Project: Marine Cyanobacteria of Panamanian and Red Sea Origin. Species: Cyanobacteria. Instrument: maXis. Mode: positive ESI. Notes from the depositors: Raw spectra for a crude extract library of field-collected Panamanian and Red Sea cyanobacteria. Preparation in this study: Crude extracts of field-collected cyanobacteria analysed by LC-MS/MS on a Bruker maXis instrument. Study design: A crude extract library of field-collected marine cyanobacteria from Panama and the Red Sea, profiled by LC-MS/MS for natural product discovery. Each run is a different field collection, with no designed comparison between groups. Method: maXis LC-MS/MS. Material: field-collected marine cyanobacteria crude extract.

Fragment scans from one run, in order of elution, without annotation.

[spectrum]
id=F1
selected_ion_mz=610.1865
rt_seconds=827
mass	Relative intensity
149.045	0.19
167.057	0.14
180.100	0.08
221.083	0.26
225.042	0.21
239.094	0.31
240.096	0.08
241.097	0.08
266.999	0.19
267.999	0.06
268.990	0.06
281.052	0.11
285.010	0.34
286.010	0.09
287.006	0.06
299.060	0.32
300.065	0.13
355.070	1.00
356.069	0.28
357.067	0.17
359.023	0.07
374.090	0.06
400.988	0.16
418.999	0.12
419.991	0.11
578.129	0.08
606.462	0.07
610.183	0.64

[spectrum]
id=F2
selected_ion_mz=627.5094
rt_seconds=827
mass	Relative intensity
121.102	0.08
311.304	0.06
340.347	0.12
341.308	0.05
373.280	0.65
374.281	0.14
395.244	0.08
529.323	0.06
624.626	0.07
625.472	0.10
625.632	0.09
627.505	1.00

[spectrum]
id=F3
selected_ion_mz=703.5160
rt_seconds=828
mass	Relative intensity
367.136	0.01
461.252	0.02
479.263	0.08
480.266	0.03
591.387	0.27
592.390	0.09
593.391	0.02
703.512	1.00

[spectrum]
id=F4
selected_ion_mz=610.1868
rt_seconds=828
mass	Relative intensity
149.046	0.11
221.087	0.16
222.087	0.10
223.080	0.10
225.044	0.14
239.092	0.21
266.999	0.22
270.973	0.09
281.047	0.12
282.053	0.10
285.013	0.23
286.010	0.15
287.007	0.09
299.062	0.44
300.058	0.23
326.968	0.09
345.980	0.09
355.070	1.00
356.070	0.31
357.065	0.23
358.073	0.09
371.094	0.10
400.979	0.12
418.991	0.12
577.129	0.11
578.126	0.11
607.469	0.10
610.181	0.93

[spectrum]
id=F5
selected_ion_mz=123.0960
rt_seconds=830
mass	Relative intensity
103.956	0.70
106.065	0.70
107.072	1.00
120.081	0.38
121.088	0.21
123.097	0.64

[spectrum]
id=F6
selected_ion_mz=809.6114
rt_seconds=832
mass	Relative intensity
124.084	0.06
128.101	0.04
128.147	0.05
130.158	0.22
146.115	0.16
161.057	0.04
181.043	0.09
207.073	0.05
235.056	0.05
253.068	0.15
307.071	0.04
325.095	0.08
326.096	0.07
353.187	0.07
439.263	0.09
497.339	0.06
537.400	0.05
549.275	0.08
551.393	0.07
591.382	0.05
703.506	0.29
704.517	0.14
805.560	0.06
807.612	0.08
809.608	1.00

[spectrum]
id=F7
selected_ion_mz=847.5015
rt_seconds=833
mass	Relative intensity
513.225	0.11
519.250	0.09
551.390	0.06
556.908	0.12
559.160	0.08
559.270	0.51
560.273	0.20
561.284	0.07
587.262	0.15
588.263	0.06
591.265	0.06
619.294	0.30
620.289	0.21
807.998	0.06
844.607	0.12
845.573	0.12
845.620	0.09
845.709	0.09
847.501	1.00

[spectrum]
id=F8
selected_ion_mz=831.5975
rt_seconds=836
mass	Relative intensity
167.121	0.05
495.215	0.04
589.333	0.16
607.350	0.07
702.461	0.04
719.471	0.17
720.482	0.06
827.680	0.04
828.662	0.03
829.705	0.03
831.594	1.00

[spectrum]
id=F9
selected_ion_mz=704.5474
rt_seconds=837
mass	Relative intensity
176.107	0.07
188.108	0.08
190.123	0.29
191.127	0.05
226.124	0.06
240.137	0.05
245.119	0.19
258.153	0.05
263.128	0.06
276.159	0.12
286.144	0.48
287.146	0.09
304.153	0.31
305.160	0.06
322.165	0.42
323.168	0.11
350.159	0.23
351.166	0.06
368.163	0.08
434.291	0.16
462.284	0.21
463.289	0.10
574.412	0.07
591.388	0.15
592.390	0.15
701.529	0.15
702.534	0.10
704.542	1.00

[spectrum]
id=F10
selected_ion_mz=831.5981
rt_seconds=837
mass	Relative intensity
115.120	0.04
146.087	0.04
172.112	0.05
173.076	0.07
325.091	0.03
333.329	0.04
477.217	0.04
496.270	0.04
544.874	0.04
590.338	0.04
607.348	0.05
701.457	0.03
702.460	0.04
719.467	0.12
720.466	0.04
721.490	0.05
721.642	0.04
831.594	1.00

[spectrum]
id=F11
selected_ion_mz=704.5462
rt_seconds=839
mass	Relative intensity
190.121	0.17
217.126	0.07
240.141	0.10
245.120	0.18
250.185	0.06
263.129	0.06
276.155	0.07
286.143	0.31
288.148	0.06
304.154	0.29
305.160	0.09
322.163	0.31
323.173	0.07
349.124	0.07
350.158	0.09
351.162	0.11
434.294	0.13
462.287	0.13
479.256	0.08
551.339	0.07
591.390	0.16
592.389	0.07
663.456	0.09
701.404	0.10
701.537	0.24
702.413	0.10
702.531	0.08
704.538	1.00

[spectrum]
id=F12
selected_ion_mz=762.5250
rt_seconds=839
mass	Relative intensity
62.985	0.05
100.075	0.16
101.071	0.07
102.127	0.05
357.202	0.05
439.205	0.22
440.199	0.08
495.266	0.86
496.269	0.36
497.273	0.11
551.327	0.78
552.326	0.22
553.341	0.11
607.393	0.17
608.393	0.15
663.454	1.00
664.454	0.52
665.456	0.19
666.469	0.05
725.377	0.12
726.371	0.09
727.393	0.09
762.526	0.05

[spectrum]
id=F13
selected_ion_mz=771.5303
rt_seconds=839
mass	Relative intensity
74.028	0.05
94.053	0.06
108.081	1.00
109.079	0.29
113.108	0.09
495.258	0.09
495.291	0.06
551.326	0.10
663.453	0.07
664.471	0.06
685.429	0.07
686.448	0.05
726.374	0.08
727.383	0.08
728.381	0.05
769.553	0.06

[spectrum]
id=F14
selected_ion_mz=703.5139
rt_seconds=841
mass	Relative intensity
218.798	0.08
268.127	0.05
304.158	0.17
305.156	0.05
322.183	0.05
350.166	0.06
479.270	0.10
480.267	0.06
495.261	0.06
551.317	0.06
563.484	0.08
591.385	0.18
592.392	0.08
663.442	0.10
685.434	0.08
700.384	0.05
701.345	0.06
701.412	0.21
701.525	0.27
701.706	0.05
703.511	1.00

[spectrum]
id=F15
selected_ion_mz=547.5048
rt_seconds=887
mass	Relative intensity
115.957	0.21
133.967	0.08
321.928	0.07
451.950	0.05
452.932	0.05
460.990	0.07
470.984	0.09
480.978	0.14
508.991	0.15
509.477	0.08
517.981	0.10
519.000	0.08
525.995	0.32
526.497	0.10
526.991	1.00
527.494	0.34
527.994	0.05
528.499	0.08
536.997	0.05
538.496	0.06
